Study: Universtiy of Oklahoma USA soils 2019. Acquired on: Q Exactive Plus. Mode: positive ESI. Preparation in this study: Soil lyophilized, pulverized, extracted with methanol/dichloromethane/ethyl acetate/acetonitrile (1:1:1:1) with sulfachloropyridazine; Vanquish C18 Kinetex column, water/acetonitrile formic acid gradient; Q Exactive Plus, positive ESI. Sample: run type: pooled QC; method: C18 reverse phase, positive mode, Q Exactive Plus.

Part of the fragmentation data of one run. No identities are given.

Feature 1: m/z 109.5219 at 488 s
# ++++ (>70%)
87.0044
# ++ (10-30%)
77.9992 96.0095 98.0138
# + (<10%)
67.0548 69.0453 71.9408 72.9377 74.9982 86.0068 89.0087 90.9481 93.0452

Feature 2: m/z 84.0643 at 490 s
# ++++ (>70%)
56.0502
# ++ (10-30%)
71.0252
# + (<10%)
54.9795 69.0580

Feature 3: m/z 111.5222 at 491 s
# ++++ (>70%)
88.0046
# +++ (30-70%)
89.0023 97.0098 98.0076
# + (<10%)
56.9655 57.9354 70.0406 70.0660 78.9995

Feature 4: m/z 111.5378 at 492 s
# ++++ (>70%)
88.0046 89.0023
# +++ (30-70%)
97.0098 98.0075
# + (<10%)
56.9078 70.0657 100.0112

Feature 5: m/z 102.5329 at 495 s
# ++++ (>70%)
56.9655
# +++ (30-70%)
79.0184
# ++ (10-30%)
88.0236
# + (<10%)
70.0131

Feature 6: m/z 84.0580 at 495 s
# ++++ (>70%)
84.0560
# +++ (30-70%)
56.0502

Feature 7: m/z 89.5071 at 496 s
# ++++ (>70%)
72.0814
# ++ (10-30%)
72.0449
# + (<10%)
73.0146

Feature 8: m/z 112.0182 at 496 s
# ++++ (>70%)
89.0023
# +++ (30-70%)
98.0075
# ++ (10-30%)
112.0181
# + (<10%)
59.9307 70.0656 79.9973 88.0044 97.0099 100.0130 101.0110 107.0129 110.0172

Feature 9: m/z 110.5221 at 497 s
# ++++ (>70%)
88.0047
# +++ (30-70%)
87.0044 97.0099
# ++ (10-30%)
69.0453
# + (<10%)
57.9355 70.0658 72.9376 77.9993 78.9994 83.0609 93.0451 96.0098 99.0136 106.0152

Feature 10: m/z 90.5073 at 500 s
# ++++ (>70%)
72.0814
# + (<10%)
70.0657 72.9494 76.9325

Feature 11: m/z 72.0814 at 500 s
# ++++ (>70%)
72.0813
# +++ (30-70%)
55.0550
# ++ (10-30%)
57.0581
# + (<10%)
55.0185 59.4119

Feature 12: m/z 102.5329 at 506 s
# ++++ (>70%)
56.9655
# +++ (30-70%)
79.0183
# ++ (10-30%)
70.0131 88.0234
# + (<10%)
59.0611 60.0450 60.0643
